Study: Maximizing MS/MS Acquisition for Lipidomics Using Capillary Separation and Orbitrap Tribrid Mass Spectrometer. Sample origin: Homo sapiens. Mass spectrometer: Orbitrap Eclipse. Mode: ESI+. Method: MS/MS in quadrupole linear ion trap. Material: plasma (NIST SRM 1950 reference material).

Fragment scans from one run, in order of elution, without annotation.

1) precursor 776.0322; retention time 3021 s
m/z (Th):
315.324; 356.754; 357.130; 384.954; 398.660; 399.683; 400.704; 426.776; 441.778; 442.767; 468.858; 483.851; 484.964; 496.001; 509.883; 510.903; 511.870; 514.935; 526.995; 542.826; 549.920; 552.950; 564.853; 578.760; 579.073; 591.926; 605.949; 715.971
I:
125; 95; 89; 169; 117; 114; 156; 610; 314; 169; 772; 368; 167; 101; 91; 999; 91; 485; 227; 501; 92; 179; 138; 247; 324; 219; 405; 263

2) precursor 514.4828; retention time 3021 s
m/z (Th):
71.033; 88.091; 89.118; 102.102; 121.081; 357.831; 372.025; 385.900; 421.124
I:
21; 999; 230; 65; 28; 48; 34; 49; 23

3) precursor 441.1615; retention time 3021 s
m/z (Th):
71.012; 88.100; 99.061; 110.880; 152.972; 181.030; 199.014; 217.263; 351.910; 352.282; 354.806; 356.745; 357.130; 367.942; 370.441; 370.935; 381.204; 411.234
I:
27; 33; 999; 30; 27; 29; 37; 22; 174; 200; 21; 158; 42; 25; 55; 76; 25; 24

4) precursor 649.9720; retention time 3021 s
m/z (Th):
205.237; 356.875; 372.663; 373.274; 381.669; 396.482; 399.737; 402.908; 414.792; 423.765; 439.173; 440.765; 441.846; 465.845; 480.830; 482.887; 483.780; 484.104; 507.886; 522.844; 525.998; 539.789; 550.054; 581.515; 582.071; 601.264; 603.909; 613.073
I:
67; 110; 70; 68; 138; 135; 65; 62; 101; 126; 88; 100; 156; 292; 175; 150; 93; 71; 470; 193; 179; 82; 999; 62; 122; 76; 90; 139

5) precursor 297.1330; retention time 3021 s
m/z (Th):
54.931; 56.976; 69.064; 71.026; 72.957; 73.988; 74.963; 80.968; 83.003; 85.039; 91.079; 93.024; 97.128; 111.041; 121.056; 123.068; 125.069; 133.014; 137.023; 139.075; 169.141; 209.183; 225.082; 226.108; 227.064; 229.036; 281.081; 283.014
I:
297; 271; 168; 118; 276; 51; 118; 184; 105; 65; 258; 92; 149; 79; 63; 70; 48; 61; 50; 79; 56; 49; 505; 240; 999; 169; 221; 251

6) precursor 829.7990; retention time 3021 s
m/z (Th):
83.025; 84.952; 85.997; 102.071; 121.048; 135.180; 137.138; 184.008; 301.025; 329.195; 523.411; 523.934; 524.435; 547.672; 570.566; 571.791; 646.693; 667.886; 733.367; 793.651
I:
27; 32; 22; 26; 39; 24; 29; 318; 35; 39; 399; 48; 23; 23; 999; 24; 81; 23; 33; 29

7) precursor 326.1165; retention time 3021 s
m/z (Th):
56.921; 58.891; 82.939; 83.940; 88.072; 88.923; 117.127; 121.117; 132.999; 136.058; 138.920; 142.183; 165.187; 183.157; 195.205; 227.800; 235.868; 241.005; 242.056; 283.903
I:
119; 375; 32; 20; 141; 59; 71; 133; 34; 35; 25; 44; 32; 102; 26; 34; 28; 22; 999; 45

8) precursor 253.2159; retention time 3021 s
m/z (Th):
54.935; 57.070; 58.963; 67.080; 69.021; 70.955; 81.047; 82.979; 95.115; 97.098; 98.947; 104.962; 107.020; 109.126; 110.988; 121.064; 123.097; 132.943; 141.074; 154.912; 179.054; 182.946; 193.059; 197.157; 211.189; 225.214; 228.974; 235.181
I:
128; 602; 106; 107; 333; 155; 212; 261; 293; 344; 999; 195; 155; 195; 108; 140; 261; 137; 604; 108; 260; 181; 166; 746; 115; 163; 364; 254

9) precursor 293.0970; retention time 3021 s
m/z (Th):
56.933; 58.945; 68.894; 70.882; 81.092; 95.011; 97.133; 101.061; 102.106; 107.136; 110.969; 121.057; 122.982; 125.153; 133.053; 148.878; 163.085; 165.024; 181.065; 197.137; 204.942; 209.179; 215.112; 234.951; 237.002; 246.975; 251.047; 257.268
I:
163; 124; 34; 46; 39; 68; 44; 999; 35; 56; 56; 46; 548; 36; 40; 227; 40; 46; 61; 120; 40; 70; 39; 47; 45; 37; 42; 47

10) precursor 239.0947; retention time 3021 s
m/z (Th):
44.930; 57.035; 58.973; 73.001; 73.949; 81.096; 83.990; 88.998; 90.944; 96.859; 102.114; 105.009; 106.092; 109.007; 120.119; 123.053; 130.035; 142.037; 145.028; 147.979; 158.115; 180.111; 185.987; 193.962; 195.171; 205.260; 211.980; 222.188
I:
462; 533; 190; 402; 205; 464; 301; 351; 260; 260; 445; 236; 172; 161; 173; 270; 208; 365; 309; 213; 294; 183; 164; 210; 305; 164; 308; 999

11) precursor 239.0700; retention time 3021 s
m/z (Th):
44.906; 55.038; 57.000; 58.899; 69.028; 73.020; 81.021; 83.066; 89.113; 91.010; 95.021; 97.080; 105.075; 109.061; 119.104; 121.017; 123.095; 133.078; 137.041; 162.998; 165.077; 174.985; 183.086; 193.077; 203.145; 211.046; 221.057; 239.072
I:
316; 74; 260; 58; 74; 204; 54; 74; 381; 376; 127; 90; 301; 62; 117; 69; 124; 129; 59; 81; 61; 58; 61; 107; 54; 67; 622; 999

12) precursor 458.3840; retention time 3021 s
m/z (Th):
74.092; 79.089; 88.113; 102.127; 103.115; 109.125; 111.010; 114.871; 120.076; 120.919; 123.130; 127.059; 149.025; 177.200; 199.101; 215.098; 295.071; 307.764; 308.247; 315.129; 339.069; 358.912; 383.913; 388.848; 395.364; 402.169; 440.309; 441.136
I:
78; 73; 989; 440; 94; 104; 81; 70; 64; 67; 96; 999; 104; 80; 98; 136; 127; 66; 302; 130; 136; 238; 89; 80; 87; 200; 135; 95

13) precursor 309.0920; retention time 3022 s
m/z (Th):
56.982; 58.994; 69.017; 83.046; 109.078; 116.973; 121.048; 123.041; 133.094; 137.098; 175.156; 207.087; 212.864; 263.134; 267.246
I:
164; 999; 36; 29; 30; 88; 38; 289; 30; 32; 20; 27; 26; 26; 27

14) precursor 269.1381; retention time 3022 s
m/z (Th):
54.933; 55.971; 56.986; 57.947; 58.919; 68.948; 71.030; 80.870; 81.948; 84.005; 85.986; 88.059; 89.018; 92.952; 96.973; 99.014; 100.073; 102.089; 126.072; 139.162; 143.044; 154.088; 158.090; 168.095; 179.946; 226.269; 227.996; 252.215
I:
307; 211; 400; 60; 63; 174; 206; 83; 56; 66; 40; 101; 67; 47; 51; 999; 653; 81; 46; 50; 46; 90; 273; 81; 92; 65; 82; 68

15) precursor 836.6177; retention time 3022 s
m/z (Th):
87.004; 94.088; 134.965; 163.947; 184.083; 184.984; 191.126; 202.129; 222.112; 227.076; 294.860; 297.311; 327.196; 413.391; 424.945; 425.983; 434.422; 487.171; 552.197; 552.828; 566.121; 570.466; 577.651; 594.597; 654.674; 778.773; 809.802; 819.213
I:
61; 30; 31; 33; 999; 138; 30; 38; 45; 33; 39; 35; 31; 36; 35; 27; 34; 32; 36; 71; 46; 43; 48; 63; 153; 130; 65; 34

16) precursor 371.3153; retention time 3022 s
m/z (Th):
56.937; 73.014; 73.955; 74.885; 83.080; 91.020; 92.044; 93.050; 95.075; 101.130; 111.028; 112.070; 128.999; 130.018; 147.000; 151.007; 161.152; 167.947; 270.787; 284.857; 285.229; 285.903; 286.868; 287.292; 301.033; 355.113; 357.139; 359.697
I:
104; 916; 132; 120; 106; 882; 117; 219; 95; 127; 342; 182; 437; 111; 139; 166; 102; 126; 111; 136; 187; 121; 999; 273; 127; 348; 674; 259

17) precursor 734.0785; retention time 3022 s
m/z (Th):
73.959; 88.108; 102.063; 183.789; 184.166; 214.038; 284.183; 400.684; 422.443; 438.009; 440.667; 441.434; 468.862; 484.003; 500.348; 511.027; 511.919; 526.951; 534.819; 537.247; 538.883; 542.781; 543.174; 549.644; 582.091; 618.939; 642.749; 673.989
I:
119; 318; 999; 108; 490; 119; 94; 128; 89; 72; 72; 75; 212; 110; 73; 224; 76; 180; 115; 151; 165; 151; 72; 98; 85; 176; 106; 87

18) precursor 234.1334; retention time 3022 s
m/z (Th):
54.917; 56.920; 67.063; 71.001; 82.988; 84.968; 88.986; 93.968; 95.059; 95.949; 98.978; 99.971; 101.115; 111.023; 113.031; 117.074; 122.059; 128.999; 147.125; 154.933; 173.085; 175.051; 178.078; 188.125; 198.782; 199.183; 205.828; 217.010
I:
143; 97; 41; 68; 99; 64; 104; 33; 36; 45; 83; 41; 108; 540; 39; 41; 74; 93; 179; 596; 909; 38; 36; 45; 94; 58; 37; 999

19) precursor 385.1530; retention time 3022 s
m/z (Th):
73.062; 91.044; 99.049; 102.094; 149.035; 167.002; 168.875; 220.819; 221.212; 222.114; 223.002; 225.018; 226.085; 226.983; 228.059; 228.943; 239.019; 240.162; 241.021; 244.983; 245.843; 282.863; 297.186; 297.981; 301.228; 315.007; 328.083; 358.721
I:
76; 253; 89; 78; 298; 84; 61; 70; 79; 72; 144; 437; 214; 999; 57; 116; 171; 94; 439; 66; 62; 80; 129; 204; 172; 68; 57; 602

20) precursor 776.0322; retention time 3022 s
m/z (Th):
359.132; 359.723; 386.892; 401.724; 428.005; 428.665; 429.030; 441.734; 443.748; 470.769; 485.849; 486.753; 512.383; 513.015; 513.453; 515.730; 516.792; 529.010; 538.876; 544.074; 544.895; 554.035; 555.076; 566.844; 580.895; 608.023; 717.890; 718.328
I:
174; 168; 207; 224; 166; 429; 189; 197; 434; 877; 601; 272; 212; 960; 174; 334; 669; 232; 227; 184; 850; 144; 470; 194; 858; 999; 325; 551

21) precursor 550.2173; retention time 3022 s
m/z (Th):
148.957; 166.991; 221.044; 222.106; 223.121; 225.028; 227.029; 228.041; 239.020; 240.026; 241.071; 242.112; 296.122; 296.967; 298.955; 300.965; 302.114; 313.071; 356.087; 356.811; 372.051; 383.434; 383.914; 384.793; 426.804; 468.776; 469.108; 510.890
I:
34; 21; 51; 43; 69; 27; 73; 41; 65; 69; 70; 48; 25; 40; 30; 47; 29; 23; 28; 281; 60; 22; 51; 999; 603; 199; 153; 134

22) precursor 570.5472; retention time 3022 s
m/z (Th):
67.031; 68.993; 70.070; 71.087; 81.073; 84.075; 85.101; 89.111; 93.030; 95.099; 97.074; 99.112; 100.127; 110.980; 113.112; 121.017; 123.108; 132.985; 137.035; 148.053; 149.113; 151.089; 164.878; 171.995; 202.085; 225.041; 254.241; 272.304
I:
244; 263; 153; 894; 695; 208; 877; 199; 174; 999; 372; 131; 156; 175; 122; 315; 559; 633; 195; 163; 213; 182; 125; 141; 123; 295; 251; 648

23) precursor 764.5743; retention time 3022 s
m/z (Th):
102.080; 184.088; 357.274; 514.797; 539.385; 618.166; 623.505; 624.202; 679.510; 747.269
I:
999; 35; 21; 23; 21; 24; 30; 37; 24; 29

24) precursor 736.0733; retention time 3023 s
m/z (Th):
119.866; 358.263; 398.910; 401.856; 424.775; 425.749; 428.744; 440.722; 467.720; 468.312; 470.851; 482.837; 485.533; 497.101; 509.852; 512.847; 516.973; 524.773; 551.986; 583.913; 615.427; 620.869; 644.157; 656.880; 657.883; 674.439; 677.894; 700.836
I:
216; 251; 306; 289; 272; 386; 188; 330; 901; 352; 191; 262; 195; 185; 377; 286; 297; 455; 999; 565; 230; 262; 228; 233; 179; 179; 177; 319

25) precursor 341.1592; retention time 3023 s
m/z (Th):
54.978; 56.966; 71.036; 73.011; 80.965; 91.042; 98.995; 225.105; 269.025; 325.084
I:
132; 59; 20; 447; 32; 438; 999; 27; 22; 165

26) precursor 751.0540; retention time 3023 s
m/z (Th):
88.119; 190.982; 273.127; 275.148; 285.151; 313.185; 323.880; 346.404; 356.155; 362.415; 384.656; 431.187; 468.777; 471.131; 476.992; 510.694; 511.937; 522.513; 523.998; 543.138; 545.762; 564.480; 582.775; 621.953; 631.115; 682.050; 690.336; 691.268
I:
999; 27; 33; 27; 27; 72; 30; 40; 36; 43; 27; 28; 39; 41; 26; 43; 63; 49; 36; 56; 29; 53; 26; 71; 42; 29; 42; 113

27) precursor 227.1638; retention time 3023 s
m/z (Th):
55.023; 73.004; 83.068
I:
999; 186; 494

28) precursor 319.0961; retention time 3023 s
m/z (Th):
69.085; 74.918; 81.079; 84.949; 95.129; 97.045; 99.051; 112.966; 114.067; 120.996; 123.075; 124.056; 136.998; 148.994; 150.982; 158.934; 180.810; 189.123; 203.157; 209.087; 212.954; 219.173; 225.056; 241.006; 261.008; 273.113; 301.171; 309.116
I:
75; 143; 97; 107; 66; 99; 901; 123; 197; 999; 80; 62; 71; 170; 91; 142; 76; 92; 74; 83; 93; 74; 231; 70; 70; 118; 144; 63

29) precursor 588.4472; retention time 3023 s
m/z (Th):
75.002; 82.997; 161.143; 191.964; 195.224; 217.003; 237.152; 243.254; 246.121; 296.962; 299.174; 389.163; 397.258; 425.223; 428.091; 440.382; 447.833; 457.307; 468.270; 511.347; 513.101; 528.366; 546.488; 557.226; 568.084; 569.644; 570.339; 588.454
I:
183; 235; 172; 207; 299; 222; 547; 210; 237; 182; 295; 202; 319; 246; 303; 280; 216; 560; 170; 159; 211; 393; 201; 240; 449; 401; 434; 999

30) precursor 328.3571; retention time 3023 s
m/z (Th):
54.973; 57.054; 69.027; 70.996; 72.981; 88.022; 90.077; 91.059; 98.998; 102.102; 109.059; 111.122; 121.038; 149.084; 174.168; 221.049; 225.019; 227.015; 230.065; 233.080; 233.978; 239.066; 240.056; 242.000; 244.211; 268.105; 285.779; 293.105
I:
36; 159; 37; 58; 100; 64; 41; 119; 39; 143; 35; 66; 39; 36; 51; 919; 319; 69; 60; 46; 50; 999; 33; 54; 31; 62; 32; 38
